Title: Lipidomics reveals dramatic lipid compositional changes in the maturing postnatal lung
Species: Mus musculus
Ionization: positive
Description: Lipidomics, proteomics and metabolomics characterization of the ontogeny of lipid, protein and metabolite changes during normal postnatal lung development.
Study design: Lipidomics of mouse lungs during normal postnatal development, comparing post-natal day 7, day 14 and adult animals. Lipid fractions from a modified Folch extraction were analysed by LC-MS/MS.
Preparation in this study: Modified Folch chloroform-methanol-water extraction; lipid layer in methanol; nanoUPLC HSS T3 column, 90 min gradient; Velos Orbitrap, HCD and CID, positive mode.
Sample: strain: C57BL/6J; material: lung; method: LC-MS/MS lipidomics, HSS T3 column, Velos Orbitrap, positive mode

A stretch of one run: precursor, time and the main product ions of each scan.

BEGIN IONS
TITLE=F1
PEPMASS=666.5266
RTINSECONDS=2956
184.007 999
185.007 324
185.997 161
END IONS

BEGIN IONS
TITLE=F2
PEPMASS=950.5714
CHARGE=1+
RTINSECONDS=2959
327.991 202
497.556 150
611.622 156
651.599 350
652.875 156
672.748 164
690.928 185
718.601 314
724.726 196
756.653 408
766.768 251
892.366 999
893.043 249
932.706 664
END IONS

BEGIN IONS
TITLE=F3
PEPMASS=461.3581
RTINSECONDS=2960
99.138 251
141.088 525
148.987 80
155.193 396
289.154 875
303.157 771
307.159 351
321.258 141
443.877 82
445.177 999
END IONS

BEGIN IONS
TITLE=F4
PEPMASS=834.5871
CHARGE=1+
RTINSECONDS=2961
184.017 620
207.902 169
627.575 202
649.517 999
650.253 43
736.648 99
747.469 361
END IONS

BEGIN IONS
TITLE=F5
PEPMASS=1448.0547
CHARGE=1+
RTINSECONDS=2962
692.577 313
706.658 46
718.561 985
730.543 999
732.598 129
744.599 139
756.579 439
770.651 52
913.670 48
1389.072 83
END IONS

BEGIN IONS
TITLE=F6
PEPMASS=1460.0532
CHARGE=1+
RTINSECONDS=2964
704.503 176
730.539 999
744.542 138
756.571 230
913.618 48
1400.976 49
END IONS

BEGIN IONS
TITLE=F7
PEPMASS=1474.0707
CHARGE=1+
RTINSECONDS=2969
718.532 955
732.527 123
756.568 999
757.444 49
770.580 155
781.622 60
782.541 40
901.590 47
939.635 49
1415.053 65
END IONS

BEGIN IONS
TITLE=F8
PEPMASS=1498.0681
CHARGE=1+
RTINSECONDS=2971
718.540 857
732.644 96
780.507 999
794.576 122
806.652 41
901.638 43
963.639 55
1439.054 46
END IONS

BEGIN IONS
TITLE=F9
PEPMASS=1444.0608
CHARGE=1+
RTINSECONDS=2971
664.561 999
665.550 770
678.555 95
679.638 95
780.564 637
781.550 849
794.602 173
795.652 139
963.623 63
964.596 145
1386.057 56
END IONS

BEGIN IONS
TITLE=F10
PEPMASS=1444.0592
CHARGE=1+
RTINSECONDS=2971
664.558 999
678.579 89
780.563 887
794.636 166
963.606 94
END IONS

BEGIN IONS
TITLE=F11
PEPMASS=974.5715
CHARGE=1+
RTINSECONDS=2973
346.166 74
367.371 83
564.453 59
619.470 54
732.442 56
780.577 999
790.192 93
812.611 126
813.646 76
856.868 105
914.625 89
916.719 98
938.547 59
957.653 198
END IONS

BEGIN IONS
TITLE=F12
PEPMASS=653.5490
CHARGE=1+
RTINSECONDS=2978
145.034 244
157.067 227
159.064 281
171.049 336
173.059 253
185.077 276
199.080 302
201.134 367
213.106 268
267.218 352
313.220 252
341.281 999
367.299 291
369.247 763
END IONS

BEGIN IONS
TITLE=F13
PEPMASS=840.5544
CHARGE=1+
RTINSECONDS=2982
653.612 107
654.627 164
655.586 999
END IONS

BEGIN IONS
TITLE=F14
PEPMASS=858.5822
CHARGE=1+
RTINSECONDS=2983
183.987 999
184.991 213
185.989 74
673.536 163
771.492 64
END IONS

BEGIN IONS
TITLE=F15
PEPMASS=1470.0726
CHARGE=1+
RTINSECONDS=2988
664.555 999
678.625 83
690.549 325
704.691 43
780.575 307
781.600 44
794.652 56
806.590 944
820.638 187
989.767 120
1411.081 68
END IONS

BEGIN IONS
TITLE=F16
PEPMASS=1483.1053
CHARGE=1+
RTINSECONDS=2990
703.562 461
780.515 868
794.551 68
963.591 999
END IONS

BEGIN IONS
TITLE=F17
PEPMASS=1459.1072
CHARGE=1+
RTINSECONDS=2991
703.567 559
756.539 830
770.595 77
939.615 999
END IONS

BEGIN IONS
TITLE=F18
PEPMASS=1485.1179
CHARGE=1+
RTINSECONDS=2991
703.599 470
704.624 212
705.605 99
780.572 179
781.577 314
782.590 828
796.719 77
963.637 131
964.677 381
965.643 999
END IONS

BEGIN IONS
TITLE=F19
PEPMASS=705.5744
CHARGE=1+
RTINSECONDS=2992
184.072 999
185.075 269
186.076 108
END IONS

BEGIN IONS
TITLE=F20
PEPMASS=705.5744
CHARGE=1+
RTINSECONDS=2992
184.034 999
185.026 288
186.010 127
687.612 133
END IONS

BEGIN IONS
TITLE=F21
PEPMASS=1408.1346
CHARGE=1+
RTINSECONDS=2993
703.612 648
704.611 999
705.590 532
718.582 57
886.680 279
887.671 709
888.620 520
END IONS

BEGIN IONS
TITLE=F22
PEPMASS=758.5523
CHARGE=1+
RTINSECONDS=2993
184.003 999
185.005 247
185.980 109
END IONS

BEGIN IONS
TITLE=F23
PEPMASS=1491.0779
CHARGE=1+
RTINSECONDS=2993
703.571 602
704.742 116
706.812 134
707.547 86
734.666 245
760.659 86
783.658 121
784.960 75
788.071 198
788.694 580
802.609 75
968.693 105
969.769 139
971.647 999
END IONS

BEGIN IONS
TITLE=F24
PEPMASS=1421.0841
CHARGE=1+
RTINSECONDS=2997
703.594 646
717.702 95
718.550 759
732.579 95
901.561 999
END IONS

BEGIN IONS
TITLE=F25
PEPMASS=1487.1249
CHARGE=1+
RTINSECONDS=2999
703.570 397
704.630 559
705.613 267
782.630 549
783.573 947
784.589 608
796.611 64
797.582 84
798.671 63
887.804 45
965.611 400
966.670 999
967.661 808
END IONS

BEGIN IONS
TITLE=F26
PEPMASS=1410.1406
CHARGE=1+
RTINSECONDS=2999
686.720 50
703.576 465
704.582 819
705.612 999
706.615 903
707.571 414
718.625 46
720.713 70
886.652 128
887.665 229
888.644 626
889.653 838
890.600 606
END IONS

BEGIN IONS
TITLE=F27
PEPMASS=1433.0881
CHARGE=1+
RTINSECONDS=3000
703.560 566
730.511 803
744.637 70
913.602 999
END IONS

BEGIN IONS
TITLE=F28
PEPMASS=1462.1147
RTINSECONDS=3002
703.645 234
704.612 535
705.616 368
706.564 690
756.563 999
757.598 616
758.574 735
759.646 353
770.722 135
939.650 218
940.615 617
941.633 920
942.652 583
1403.107 89
END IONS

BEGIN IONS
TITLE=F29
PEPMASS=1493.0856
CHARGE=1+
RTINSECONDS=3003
703.663 329
704.599 81
717.666 43
785.617 44
789.653 110
790.582 999
804.649 109
972.695 144
973.705 532
END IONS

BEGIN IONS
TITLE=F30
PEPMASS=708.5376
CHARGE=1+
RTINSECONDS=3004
184.072 999
185.075 255
186.076 113
END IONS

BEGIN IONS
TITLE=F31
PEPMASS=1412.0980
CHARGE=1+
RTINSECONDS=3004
704.626 90
705.887 132
706.570 999
707.502 127
708.516 109
709.619 44
720.541 147
889.608 95
890.580 97
891.585 161
892.574 82
END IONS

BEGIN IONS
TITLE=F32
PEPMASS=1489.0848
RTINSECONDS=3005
706.516 693
707.567 662
720.576 86
721.548 100
782.602 908
783.587 999
784.579 81
796.606 122
797.549 118
890.621 46
966.620 61
968.653 52
969.616 45
1430.031 62
END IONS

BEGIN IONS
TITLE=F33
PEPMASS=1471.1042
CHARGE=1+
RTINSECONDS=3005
690.614 173
703.546 561
704.598 651
706.629 53
764.723 97
765.556 111
766.553 179
768.532 656
769.597 992
782.578 128
783.606 105
951.589 681
952.626 999
1413.145 59
END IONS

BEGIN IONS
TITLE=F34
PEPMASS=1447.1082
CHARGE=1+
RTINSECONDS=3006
703.573 580
706.600 51
707.653 94
740.673 122
741.580 158
744.539 835
758.653 89
927.609 999
1388.053 56
END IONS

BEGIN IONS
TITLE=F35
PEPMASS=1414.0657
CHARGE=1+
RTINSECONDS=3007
706.586 639
707.560 999
708.539 612
720.593 100
721.554 160
722.642 88
890.610 49
891.607 60
1355.136 41
END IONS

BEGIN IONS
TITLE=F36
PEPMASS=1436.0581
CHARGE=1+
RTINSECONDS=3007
706.542 969
720.575 129
730.581 999
731.574 43
744.584 141
889.594 53
913.606 59
915.695 49
1376.957 58
END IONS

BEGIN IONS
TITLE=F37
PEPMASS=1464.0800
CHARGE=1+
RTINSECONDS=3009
706.530 524
707.517 814
708.555 435
720.646 72
721.591 133
722.624 61
756.567 458
757.570 999
758.587 623
770.598 67
771.571 131
772.648 95
940.642 58
1405.117 117
END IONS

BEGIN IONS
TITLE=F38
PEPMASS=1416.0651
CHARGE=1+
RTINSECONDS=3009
184.072 999
185.075 224
186.076 124
END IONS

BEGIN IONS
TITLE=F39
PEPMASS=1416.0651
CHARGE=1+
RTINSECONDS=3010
706.545 234
707.579 761
708.541 999
709.544 727
710.522 247
721.530 97
722.661 143
723.607 95
890.692 43
891.602 71
892.584 53
1356.941 65
END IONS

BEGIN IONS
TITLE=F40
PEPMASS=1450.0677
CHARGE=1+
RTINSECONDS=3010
706.542 800
720.504 122
744.548 999
758.619 159
889.643 56
927.611 64
1391.020 54
END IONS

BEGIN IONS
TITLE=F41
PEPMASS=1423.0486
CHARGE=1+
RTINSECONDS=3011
706.543 999
718.541 990
720.566 170
732.652 125
889.693 64
901.689 66
1070.590 173
1071.396 43
1365.067 67
END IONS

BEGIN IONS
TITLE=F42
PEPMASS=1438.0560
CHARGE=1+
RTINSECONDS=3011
706.535 579
707.516 729
708.552 410
720.563 62
721.583 143
722.575 56
730.567 505
731.530 999
732.609 542
744.586 81
745.613 107
746.628 103
1379.125 108
END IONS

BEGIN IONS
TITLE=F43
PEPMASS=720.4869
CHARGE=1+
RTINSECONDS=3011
183.987 321
198.072 124
336.226 999
385.234 384
661.542 84
702.528 250
END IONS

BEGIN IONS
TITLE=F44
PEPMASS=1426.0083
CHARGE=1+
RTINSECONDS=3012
706.528 710
707.523 472
708.568 219
718.568 206
719.573 381
720.572 999
721.603 125
722.613 63
733.594 92
734.609 147
1367.097 59
END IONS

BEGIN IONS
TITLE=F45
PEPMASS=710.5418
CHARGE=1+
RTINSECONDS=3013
184.072 999
185.075 461
186.076 515
187.080 131
END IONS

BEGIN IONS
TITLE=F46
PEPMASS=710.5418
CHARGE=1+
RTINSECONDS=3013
183.978 999
184.989 558
185.959 614
186.957 150
188.041 43
END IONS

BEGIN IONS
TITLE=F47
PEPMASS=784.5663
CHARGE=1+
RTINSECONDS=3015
184.025 999
184.992 256
186.023 120
643.570 96
766.652 52
END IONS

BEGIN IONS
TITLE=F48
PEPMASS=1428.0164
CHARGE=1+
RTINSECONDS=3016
706.544 493
707.576 183
708.511 50
709.581 118
720.594 255
721.548 269
722.616 999
736.445 211
1075.183 93
1173.848 41
1369.151 140
END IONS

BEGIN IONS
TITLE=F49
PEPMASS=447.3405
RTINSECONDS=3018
85.087 186
99.034 157
141.036 734
148.935 73
287.935 40
289.049 999
307.122 308
429.424 97
END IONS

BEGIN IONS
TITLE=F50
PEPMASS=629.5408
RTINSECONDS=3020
163.075 107
187.136 60
189.175 74
201.119 65
215.136 63
267.256 143
271.163 128
289.153 222
327.299 78
341.243 999
342.301 106
343.262 57
345.252 697
555.544 101
END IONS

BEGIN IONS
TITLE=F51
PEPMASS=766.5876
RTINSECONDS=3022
184.007 533
185.026 85
597.572 999
623.628 49
624.726 73
625.542 806
707.547 156
708.553 419
748.563 125
END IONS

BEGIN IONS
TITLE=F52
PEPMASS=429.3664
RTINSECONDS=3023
163.113 189
165.071 999
175.079 57
177.088 52
191.025 67
205.091 219
219.098 92
233.101 53
289.173 40
303.189 47
317.197 43
331.218 44
401.324 228
411.371 326
END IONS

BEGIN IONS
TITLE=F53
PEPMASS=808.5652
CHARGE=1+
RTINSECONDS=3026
184.025 999
185.009 164
185.983 59
482.382 122
623.600 53
790.628 82
END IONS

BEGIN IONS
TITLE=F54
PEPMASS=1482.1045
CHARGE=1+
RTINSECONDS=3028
706.587 999
720.555 97
776.608 648
790.595 123
889.626 44
959.742 71
1423.137 110
END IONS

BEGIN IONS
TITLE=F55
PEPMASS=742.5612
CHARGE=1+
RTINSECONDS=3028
183.980 999
184.992 374
186.069 195
573.568 41
601.591 79
606.582 66
699.494 228
END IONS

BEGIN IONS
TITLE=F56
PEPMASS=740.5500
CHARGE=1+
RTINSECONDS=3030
166.014 48
184.047 999
599.594 119
697.632 43
END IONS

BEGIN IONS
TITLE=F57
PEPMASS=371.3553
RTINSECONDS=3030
136.034 566
162.078 815
190.113 606
204.135 495
205.107 494
234.157 699
235.154 458
244.176 999
245.190 748
258.228 523
259.143 962
260.169 511
288.314 595
289.226 704
END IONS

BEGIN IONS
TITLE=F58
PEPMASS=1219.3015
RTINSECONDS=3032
512.314 215
513.428 225
526.391 49
603.608 53
706.558 599
707.527 999
708.501 115
739.364 51
809.866 49
926.690 59
927.718 101
1159.930 47
1201.058 227
1202.138 52
END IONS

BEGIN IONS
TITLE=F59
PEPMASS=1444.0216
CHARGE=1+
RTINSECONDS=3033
650.690 96
703.703 99
706.514 999
722.672 72
738.597 890
777.501 99
921.631 73
975.796 264
1015.556 128
1091.113 494
1091.759 143
1228.078 87
1229.073 82
1426.347 130
END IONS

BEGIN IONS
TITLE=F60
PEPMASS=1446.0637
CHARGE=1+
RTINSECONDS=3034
706.629 676
707.557 58
720.539 280
738.529 99
740.539 999
754.691 238
756.637 85
889.707 51
1316.025 114
1359.679 46
1387.090 72
1387.752 79
1428.279 94
END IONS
